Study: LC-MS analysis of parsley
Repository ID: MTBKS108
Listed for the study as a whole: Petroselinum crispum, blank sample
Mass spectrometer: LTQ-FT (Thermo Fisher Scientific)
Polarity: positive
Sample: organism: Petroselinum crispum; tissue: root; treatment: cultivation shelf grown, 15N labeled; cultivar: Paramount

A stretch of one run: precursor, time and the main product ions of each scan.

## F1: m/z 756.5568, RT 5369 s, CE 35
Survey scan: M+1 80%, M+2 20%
#mass|norm. int.
224.9439|614
287.1153|485
397.2888|999
478.5471|613
496.5953|742
501.6053|745
503.5151|485
521.4589|917
522.4866|588
559.2112|508
623.5490|568
627.9706|924
659.5349|613
703.2610|927
725.8235|957
729.9126|657
739.7917|484
740.6713|664

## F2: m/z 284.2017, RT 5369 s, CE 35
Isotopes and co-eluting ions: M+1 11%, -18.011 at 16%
#mass|norm. int.
122.0569|153
130.0834|214
156.0218|294
157.0341|986
158.0601|155
170.1024|92
171.1048|100
172.1301|161
185.1048|119
186.1361|229
199.0465|261
200.1512|335
214.1415|99
242.2132|205
254.2465|139
256.2294|999
266.1403|543
267.2324|118

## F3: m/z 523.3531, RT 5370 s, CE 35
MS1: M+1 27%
#mass|norm. int.
184.9479|999
505.4459|641

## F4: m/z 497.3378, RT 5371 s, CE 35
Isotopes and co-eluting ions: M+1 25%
#mass|norm. int.
185.0377|340
478.3372|47
479.4141|999

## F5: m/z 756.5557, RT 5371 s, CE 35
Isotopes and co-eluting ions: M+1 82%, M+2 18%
#mass|norm. int.
359.3704|314
421.7701|315
496.4390|656
500.7115|280
521.6129|586
573.2113|589
597.3608|350
659.4858|864
693.3515|999
696.7564|383
698.6426|250
701.2537|417
713.3769|262
723.5519|790
728.3511|281
735.0132|553
739.5970|451
741.6450|451

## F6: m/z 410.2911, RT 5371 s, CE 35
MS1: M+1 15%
#mass|norm. int.
149.1009|119
157.0826|90
159.1217|160
161.1269|314
171.0691|94
189.0501|216
197.1594|108
213.2213|109
221.0527|123
241.1385|94
259.2506|559
277.2311|999
289.3157|99
349.3663|99
365.0239|202
378.2373|268
379.1464|197
391.4583|527

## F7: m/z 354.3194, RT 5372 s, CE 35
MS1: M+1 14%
#mass|norm. int.
295.2588|65
313.3429|999
331.1819|464
336.2953|88

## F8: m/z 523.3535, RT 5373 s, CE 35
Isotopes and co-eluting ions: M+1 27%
#mass|norm. int.
184.9659|999
505.4422|650

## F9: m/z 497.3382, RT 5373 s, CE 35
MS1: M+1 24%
#mass|norm. int.
185.0300|415
478.8387|140
479.5347|999

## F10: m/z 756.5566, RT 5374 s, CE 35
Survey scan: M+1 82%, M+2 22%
#mass|norm. int.
444.7614|277
486.0109|396
496.4336|313
500.5797|999
584.1498|586
599.0837|306
614.5328|434
615.4517|266
625.5883|260
643.7483|502
652.6083|294
688.6534|261
714.2049|503
732.9835|574
733.9781|326
737.3504|689
738.4852|590
744.2083|245

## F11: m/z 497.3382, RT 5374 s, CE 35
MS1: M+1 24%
#mass|norm. int.
185.0899|289
186.1226|66
479.4241|551
480.4995|999

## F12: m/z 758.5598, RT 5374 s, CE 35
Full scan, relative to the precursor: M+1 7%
#mass|norm. int.
477.7045|148
495.4182|999
496.3889|580
497.4020|164
503.5210|394
505.5730|284
524.4808|180
557.6835|261
571.4496|181
606.2935|163
657.5523|323
659.7433|195
686.4998|211
696.4029|215
713.4113|196
721.7903|163
739.7770|361
741.4282|291

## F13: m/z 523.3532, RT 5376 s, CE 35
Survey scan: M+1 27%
#mass|norm. int.
184.9370|999
505.3898|621

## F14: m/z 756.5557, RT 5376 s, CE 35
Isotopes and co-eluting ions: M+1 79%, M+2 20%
#mass|norm. int.
293.0551|298
346.1343|198
422.3324|298
478.4222|252
496.5367|218
497.1781|150
500.5255|503
593.4978|172
653.4304|171
657.8224|341
695.5845|299
715.3393|264
720.3466|241
721.0977|205
724.3196|217
737.4586|999
738.4890|365
747.5604|138

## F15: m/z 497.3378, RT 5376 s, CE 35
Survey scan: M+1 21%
#mass|norm. int.
185.0736|359
186.0531|32
479.4066|622
480.4247|999

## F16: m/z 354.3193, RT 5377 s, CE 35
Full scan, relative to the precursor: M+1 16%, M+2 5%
#mass|norm. int.
295.2060|66
313.2635|999
326.3881|26
331.1409|489
336.2676|132

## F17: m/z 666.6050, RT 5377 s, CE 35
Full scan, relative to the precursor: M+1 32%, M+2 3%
#mass|norm. int.
286.2042|161
287.2113|164
422.2549|258
436.0627|177
452.5400|287
466.3905|351
481.8862|272
503.5093|193
567.1376|160
595.1808|273
619.6478|151
623.5449|329
636.3029|248
639.1420|463
648.6047|999
649.5263|416
650.2123|301
657.1491|176

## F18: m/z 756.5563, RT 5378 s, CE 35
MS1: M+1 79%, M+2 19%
#mass|norm. int.
252.9997|226
442.9325|232
473.3365|227
485.1729|270
496.4536|495
500.4302|999
520.4239|251
569.6868|449
573.1774|336
599.5242|248
625.5895|521
631.4920|292
632.3979|257
669.6870|292
690.4616|491
705.6251|269
709.9608|335
738.4542|561

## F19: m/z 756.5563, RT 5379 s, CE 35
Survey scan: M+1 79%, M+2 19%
#mass|norm. int.
384.2378|260
439.6971|199
467.3245|186
473.2346|214
478.5651|599
496.4333|532
500.4827|975
501.5131|503
503.4138|338
508.4368|214
567.8578|244
608.2731|259
647.4631|625
703.3822|273
715.1538|402
721.4785|169
738.3834|761
739.3237|999

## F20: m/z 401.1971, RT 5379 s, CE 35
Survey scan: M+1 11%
#mass|norm. int.
122.8965|286
150.9783|120
154.9716|71
157.0367|77
169.0123|999
174.9569|63
185.0323|121
212.9108|112
215.1523|119
243.2595|52
283.3311|59
301.2056|199
313.3475|181
317.3471|68
339.2592|79
341.2582|54
382.4626|136
383.3086|316

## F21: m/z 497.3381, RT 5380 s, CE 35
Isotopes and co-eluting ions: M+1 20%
#mass|norm. int.
185.0625|280
186.1350|55
479.4017|355
480.4867|999

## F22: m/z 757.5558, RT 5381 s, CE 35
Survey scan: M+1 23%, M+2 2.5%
#mass|norm. int.
318.3923|196
325.9758|197
331.1061|225
373.3234|240
445.3745|416
478.4116|999
496.5490|877
500.6592|441
501.3585|285
521.4642|375
554.4918|379
637.3731|198
657.4120|228
659.9454|642
684.6015|211
697.8015|212
703.4984|289
739.2319|919

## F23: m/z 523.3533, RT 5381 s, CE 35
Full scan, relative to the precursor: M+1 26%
#mass|norm. int.
184.9947|999
186.0659|123
505.4488|311
506.5057|473

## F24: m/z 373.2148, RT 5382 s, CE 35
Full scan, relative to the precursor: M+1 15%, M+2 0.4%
#mass|norm. int.
114.9377|24
143.0241|123
184.9764|999
355.3568|27

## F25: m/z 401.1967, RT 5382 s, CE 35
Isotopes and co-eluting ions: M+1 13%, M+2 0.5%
#mass|norm. int.
122.9031|320
151.0236|125
153.0113|57
157.0335|70
169.0170|999
175.0076|87
185.0126|175
213.0170|101
215.1965|90
283.3462|63
301.1926|58
313.2670|187
317.2122|99
331.1893|84
339.1991|115
341.3295|60
382.4011|80
383.2643|214

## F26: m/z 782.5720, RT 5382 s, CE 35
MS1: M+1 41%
#mass|norm. int.
277.1279|251
391.2171|312
403.3563|398
411.3679|559
418.1089|498
495.1458|396
502.7217|300
520.5787|745
531.6997|385
565.6262|251
607.6259|291
653.3498|686
654.3254|251
661.3214|260
720.8488|468
727.6921|999
737.3242|418
765.4212|765

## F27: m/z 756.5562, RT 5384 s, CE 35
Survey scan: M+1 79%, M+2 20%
#mass|norm. int.
411.3660|186
496.4693|999
500.0290|294
501.5339|233
521.4926|242
561.5155|197
564.4586|163
637.3525|256
643.8135|213
666.7099|198
692.9697|209
699.5630|429
715.1487|186
720.5945|223
732.6111|198
734.5558|300
738.2965|775
739.4139|499

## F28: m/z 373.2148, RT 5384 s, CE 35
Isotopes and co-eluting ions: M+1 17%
#mass|norm. int.
114.9185|23
142.9873|126
184.9523|999

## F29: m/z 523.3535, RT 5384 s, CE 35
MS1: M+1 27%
#mass|norm. int.
185.0612|999
186.0651|150
505.4276|205
506.4103|638

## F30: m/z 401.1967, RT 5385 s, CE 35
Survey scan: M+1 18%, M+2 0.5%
#mass|norm. int.
122.8927|342
150.9948|123
152.9421|59
155.0169|58
157.0754|52
169.0215|999
175.0285|81
184.9393|170
211.1253|46
212.9756|101
215.1856|80
229.2094|50
301.1924|49
313.2338|167
317.1616|93
331.2278|58
339.2080|81
383.3208|184

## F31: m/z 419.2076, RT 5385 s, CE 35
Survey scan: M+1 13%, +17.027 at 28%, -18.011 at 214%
#mass|norm. int.
169.0539|279
184.9650|31
203.0051|34
212.9452|250
222.7670|31
227.2242|28
230.9403|692
237.7888|35
241.1716|92
255.1150|37
267.2378|31
307.2910|28
323.3041|35
345.3474|32
363.0618|44
373.3073|43
391.3753|78
401.2111|999

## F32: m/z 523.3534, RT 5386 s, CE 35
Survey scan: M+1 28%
#mass|norm. int.
184.9957|999
185.9812|100
505.4175|386
506.4123|353

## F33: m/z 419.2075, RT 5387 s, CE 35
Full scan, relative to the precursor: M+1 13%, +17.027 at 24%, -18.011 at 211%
#mass|norm. int.
123.1243|43
150.9527|52
169.0678|483
212.9336|240
230.9977|999
241.0346|121
253.2385|54
269.1834|62
275.1412|113
293.3222|43
341.2056|48
355.2080|64
359.2651|110
363.0792|185
373.1151|166
391.3433|141
400.7664|403
401.4018|612

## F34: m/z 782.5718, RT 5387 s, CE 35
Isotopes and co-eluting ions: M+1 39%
#mass|norm. int.
411.2889|384
418.9897|274
445.2097|340
455.2169|185
456.4294|144
458.0483|229
499.6812|209
505.3340|252
536.3771|274
569.3562|390
654.5851|230
705.5100|319
725.0761|216
737.6118|550
741.6965|163
765.4791|999
766.5951|437

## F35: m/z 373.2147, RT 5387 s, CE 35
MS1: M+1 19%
#mass|norm. int.
114.9169|36
142.9828|147
144.0229|31
184.9675|999
185.9769|408
356.3694|26

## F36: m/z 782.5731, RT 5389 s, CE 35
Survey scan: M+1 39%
#mass|norm. int.
369.4147|767
467.8154|913
520.3365|808
572.6049|602
633.8168|537
634.6329|569
636.5176|602
653.5670|912
660.7780|875
667.9130|650
669.3314|519
703.4915|999
708.4645|612
720.5602|439
723.4066|438
735.2142|680
764.0997|715
764.7971|966

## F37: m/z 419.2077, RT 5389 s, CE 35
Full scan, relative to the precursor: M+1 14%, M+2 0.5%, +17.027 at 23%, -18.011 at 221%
#mass|norm. int.
151.1472|71
169.0281|278
210.9675|58
212.8766|167
230.9999|785
233.2108|31
241.2969|48
284.7480|36
301.1346|33
341.3053|49
363.1817|101
369.1438|40
372.7126|32
373.3427|54
377.3366|28
383.2976|30
391.3742|114
401.2282|999

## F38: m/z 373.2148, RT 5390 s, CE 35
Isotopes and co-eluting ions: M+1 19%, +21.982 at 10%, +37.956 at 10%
#mass|norm. int.
114.9693|23
142.9864|140
144.0284|43
184.9663|999
185.9997|369
356.4204|31

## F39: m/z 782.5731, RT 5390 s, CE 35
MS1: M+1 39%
#mass|norm. int.
327.2807|313
371.4550|391
398.1630|275
405.4917|370
435.3832|277
479.3163|294
553.2784|430
621.4167|275
629.0094|275
641.3805|304
647.5886|256
679.1138|430
721.0205|256
747.4638|313
751.5015|282
755.1416|294
764.2623|332
765.3955|999

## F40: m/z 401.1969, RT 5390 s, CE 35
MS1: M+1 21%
#mass|norm. int.
122.9270|323
123.9696|64
151.0517|128
153.0172|59
157.0151|77
168.9128|999
170.0133|275
184.9727|198
186.0173|66
197.1545|56
212.9098|91
215.0781|103
313.2292|162
314.2894|76
317.1790|110
318.2003|58
383.2485|174
384.2153|154

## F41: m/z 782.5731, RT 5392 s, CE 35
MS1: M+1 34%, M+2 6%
#mass|norm. int.
263.1155|167
296.3019|215
417.3572|231
431.2588|170
451.9863|183
453.0244|247
470.6533|311
489.5560|232
502.5197|167
518.6832|559
648.4107|190
690.0576|231
702.7428|215
711.6043|215
737.7444|201
744.8555|295
764.4207|999
765.0604|312

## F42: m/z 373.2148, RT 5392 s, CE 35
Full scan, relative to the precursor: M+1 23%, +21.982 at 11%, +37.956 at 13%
#mass|norm. int.
114.9256|22
143.0188|134
144.0438|34
184.9869|999
186.0368|377

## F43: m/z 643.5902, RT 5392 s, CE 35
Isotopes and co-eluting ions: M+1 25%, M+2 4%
#mass|norm. int.
271.0987|114
327.1513|92
331.1961|160
431.2277|99
438.9052|205
440.2375|154
445.8588|199
491.4865|84
493.3256|99
553.6740|136
566.3051|217
600.4395|205
609.2500|85
615.5008|115
619.1262|144
625.3668|999
626.3535|251
634.5899|92

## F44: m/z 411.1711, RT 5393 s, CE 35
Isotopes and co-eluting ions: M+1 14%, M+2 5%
#mass|norm. int.
207.1285|88
243.1818|70
253.2178|91
273.9633|55
291.1855|62
331.2517|66
347.0590|59
349.0808|55
351.4021|88
361.3444|73
365.2748|271
378.3356|229
379.2082|818
390.8211|62
392.3553|613
393.3319|999
394.2071|69
396.3554|59

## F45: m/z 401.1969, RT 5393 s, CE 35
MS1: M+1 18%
#mass|norm. int.
122.9778|364
150.9673|162
152.9462|66
155.0411|78
156.9528|58
169.0250|999
169.9494|202
175.0291|49
184.9284|192
212.9863|90
229.0086|53
313.2134|113
314.3036|138
317.2918|70
339.1306|93
340.2816|87
383.1781|159
384.2363|202

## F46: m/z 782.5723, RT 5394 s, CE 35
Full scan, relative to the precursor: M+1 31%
#mass|norm. int.
380.1262|423
393.6916|379
407.3171|387
502.3826|553
520.7209|302
555.1762|327
557.6725|400
596.7716|999
641.2256|375
654.3390|441
662.4510|301
698.5295|971
721.8643|697
723.7124|301
738.5747|496
743.8548|407
763.5814|575
764.4579|963

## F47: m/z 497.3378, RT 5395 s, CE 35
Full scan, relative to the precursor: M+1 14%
#mass|norm. int.
185.0919|304
441.3610|20
479.3894|999

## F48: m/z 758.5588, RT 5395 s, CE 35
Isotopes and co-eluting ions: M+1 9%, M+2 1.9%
#mass|norm. int.
327.0587|311
345.7081|264
424.2029|243
429.3007|242
477.2507|307
495.2899|394
496.4767|528
500.8157|615
501.5320|326
503.4973|999
516.6580|243
525.6658|264
589.1849|479
651.5726|437
667.7820|307
715.3101|264
726.3433|897
727.1713|546

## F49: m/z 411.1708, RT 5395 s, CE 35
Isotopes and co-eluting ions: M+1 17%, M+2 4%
#mass|norm. int.
233.1414|43
273.1884|35
277.3221|39
279.2839|69
283.2574|36
295.1311|65
317.3065|55
327.3705|51
336.1895|57
349.3791|54
352.3755|55
369.9784|35
377.3155|32
379.3072|589
380.4390|93
392.4418|277
393.3662|999
401.4454|69

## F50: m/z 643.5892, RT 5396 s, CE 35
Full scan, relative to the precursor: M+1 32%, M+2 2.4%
#mass|norm. int.
283.3438|129
326.9981|209
335.3136|129
354.9813|106
369.2933|107
391.2900|113
498.4354|98
541.3521|92
545.3193|307
552.0223|90
555.5043|98
581.4068|162
583.4404|282
587.0436|125
615.3698|186
625.5158|999
626.6094|300
634.0415|144

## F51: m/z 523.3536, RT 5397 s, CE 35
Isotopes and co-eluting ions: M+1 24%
#mass|norm. int.
185.0564|999
505.4055|705

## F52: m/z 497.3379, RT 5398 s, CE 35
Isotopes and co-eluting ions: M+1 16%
#mass|norm. int.
184.1089|29
185.0132|359
478.7689|58
479.4179|999

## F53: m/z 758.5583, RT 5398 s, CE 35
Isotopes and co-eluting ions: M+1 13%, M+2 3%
#mass|norm. int.
275.0954|178
341.2892|383
373.4465|215
477.4696|234
478.5148|633
497.5453|196
501.2149|251
503.5737|999
515.4982|388
522.8265|222
539.7179|234
577.2686|178
604.7458|196
623.5536|292
640.3076|405
673.6945|463
722.3450|197
732.5985|179

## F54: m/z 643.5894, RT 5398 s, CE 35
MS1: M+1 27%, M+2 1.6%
#mass|norm. int.
303.2779|160
333.4140|214
338.3574|125
385.2020|227
387.2321|203
409.3839|300
424.3846|146
495.0162|201
546.5051|157
547.4001|200
559.3959|146
565.4605|224
583.3916|157
597.5059|290
614.3054|203
615.4323|125
625.4758|999
626.3922|475

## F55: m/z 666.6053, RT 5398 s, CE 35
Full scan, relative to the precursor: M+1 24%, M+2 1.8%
#mass|norm. int.
456.7402|75
465.6966|83
466.4821|70
522.1011|89
599.0751|68
600.8972|205
619.4104|68
620.1640|97
623.4813|89
630.1100|131
631.4191|82
648.4849|999
649.4933|265
658.0532|118

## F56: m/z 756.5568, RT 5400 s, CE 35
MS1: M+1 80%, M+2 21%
#mass|norm. int.
347.3423|276
358.9158|488
416.4619|275
430.3925|411
431.2927|294
514.6135|389
522.3340|332
574.5866|256
590.4960|294
648.1694|238
695.5283|354
707.2555|295
714.2491|783
720.5583|379
724.9879|259
732.8865|419
738.0161|999
738.7090|390

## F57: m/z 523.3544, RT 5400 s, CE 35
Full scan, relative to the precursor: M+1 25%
#mass|norm. int.
184.9710|999
505.4750|666

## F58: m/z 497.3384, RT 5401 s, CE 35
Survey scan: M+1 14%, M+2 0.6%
#mass|norm. int.
185.0572|267
479.4958|999

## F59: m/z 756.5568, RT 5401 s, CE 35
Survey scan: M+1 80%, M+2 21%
#mass|norm. int.
428.6678|481
472.3630|434
477.5289|563
478.5177|467
507.4321|822
515.4429|467
523.1996|568
604.8535|532
659.3892|434
679.3589|602
683.7134|471
684.8859|536
701.3812|530
703.4803|467
705.0815|661
711.3809|577
739.2555|834
740.0037|999

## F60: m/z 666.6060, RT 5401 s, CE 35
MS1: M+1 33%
#mass|norm. int.
341.2582|102
421.0405|119
450.0594|129
464.3850|121
465.1503|129
469.4167|120
513.5296|91
538.5861|110
540.4816|169
547.0024|158
568.5340|150
582.6978|131
609.4848|120
624.4460|129
647.9992|999
648.7102|845
649.5397|248
657.0887|225

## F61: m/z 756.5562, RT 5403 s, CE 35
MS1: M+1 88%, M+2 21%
#mass|norm. int.
237.0661|190
273.0713|205
302.2668|251
339.2058|238
470.3511|206
499.5856|297
589.7274|210
601.3101|197
614.6186|205
658.1796|517
658.9252|373
697.1212|376
706.7733|371
710.2464|458
714.3349|190
737.4119|949
738.5125|999
747.0451|268

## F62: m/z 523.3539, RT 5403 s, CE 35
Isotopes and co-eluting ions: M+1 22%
#mass|norm. int.
185.0164|999
337.2052|37
505.4958|822

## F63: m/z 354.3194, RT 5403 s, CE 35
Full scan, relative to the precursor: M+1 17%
#mass|norm. int.
295.3130|60
313.2826|999
326.4033|28
331.1722|453
336.3154|119

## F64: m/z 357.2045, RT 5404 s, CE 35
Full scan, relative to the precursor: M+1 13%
#mass|norm. int.
257.1978|999
299.2966|25
314.1989|35
315.2531|109
315.9739|31
325.3324|31
333.2552|44
339.3454|161

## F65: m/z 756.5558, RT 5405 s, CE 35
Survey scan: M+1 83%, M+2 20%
#mass|norm. int.
387.3474|184
478.4075|199
495.2304|199
496.4559|432
499.4686|183
500.2492|201
518.5068|279
537.6832|184
541.4720|183
579.6033|184
608.4329|279
626.4296|238
651.5843|186
714.6475|380
723.5649|211
728.5240|251
737.7913|810
738.7651|999

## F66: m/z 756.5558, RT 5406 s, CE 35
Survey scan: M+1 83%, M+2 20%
#mass|norm. int.
336.2629|151
374.0836|217
419.3060|158
444.5250|215
478.2864|185
496.5128|999
497.4881|169
500.5690|540
518.2899|369
521.3607|215
559.4306|148
565.5707|341
574.4484|295
615.7468|261
673.6776|158
712.2477|162
738.5239|356
739.5303|644

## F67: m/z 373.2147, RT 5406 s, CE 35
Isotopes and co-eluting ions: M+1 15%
#mass|norm. int.
114.8644|24
142.9868|126
185.0448|999
354.3571|45
355.2620|28

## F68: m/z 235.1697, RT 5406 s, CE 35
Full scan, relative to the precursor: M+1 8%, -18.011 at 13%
#mass|norm. int.
119.0466|55
121.0386|234
125.0612|101
133.0422|66
137.0050|91
141.0523|91
147.0645|49
151.0885|40
161.0549|65
165.0760|83
175.1361|413
177.1249|53
179.0432|379
189.1454|789
193.1260|74
199.1645|40
207.2000|57
217.1453|999

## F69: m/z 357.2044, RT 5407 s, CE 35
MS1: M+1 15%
#mass|norm. int.
257.2024|999
315.2538|77
333.1906|21
339.0858|142

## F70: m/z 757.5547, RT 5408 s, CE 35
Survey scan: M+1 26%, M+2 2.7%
#mass|norm. int.
452.5128|145
496.5637|999
500.4978|137
503.6033|206
511.4205|138
513.7172|155
523.9273|215
530.4465|147
592.4119|167
631.1055|169
659.7320|145
697.9546|251
707.3782|211
721.4841|145
736.4854|145
738.3622|376
739.5972|323
740.5995|157

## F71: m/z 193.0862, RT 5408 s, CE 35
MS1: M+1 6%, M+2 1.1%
#mass|norm. int.
107.0207|56
133.0698|20
135.0348|273
162.9928|553
164.9770|999

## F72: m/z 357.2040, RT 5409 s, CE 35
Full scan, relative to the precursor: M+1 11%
#mass|norm. int.
257.1720|999
315.1781|59
338.3089|33
339.2576|109

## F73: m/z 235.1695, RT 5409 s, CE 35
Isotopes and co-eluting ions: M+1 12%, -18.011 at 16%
#mass|norm. int.
119.0793|97
120.9925|272
125.0274|118
133.0784|111
137.0304|73
141.0232|107
146.9767|55
150.9593|52
161.0709|48
165.0754|71
175.0679|442
177.1346|64
179.0851|348
189.1491|889
193.0169|58
199.1648|53
207.1597|71
217.1617|999

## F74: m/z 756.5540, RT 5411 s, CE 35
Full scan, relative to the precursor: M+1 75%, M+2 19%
#mass|norm. int.
416.4208|528
418.1026|332
427.4300|406
478.4447|492
487.3381|283
496.4898|999
500.1339|739
501.0960|633
503.4683|307
609.1272|458
689.5631|283
698.0358|331
706.3356|307
707.5574|290
721.9905|397
722.7183|630
738.4283|564
739.5482|764
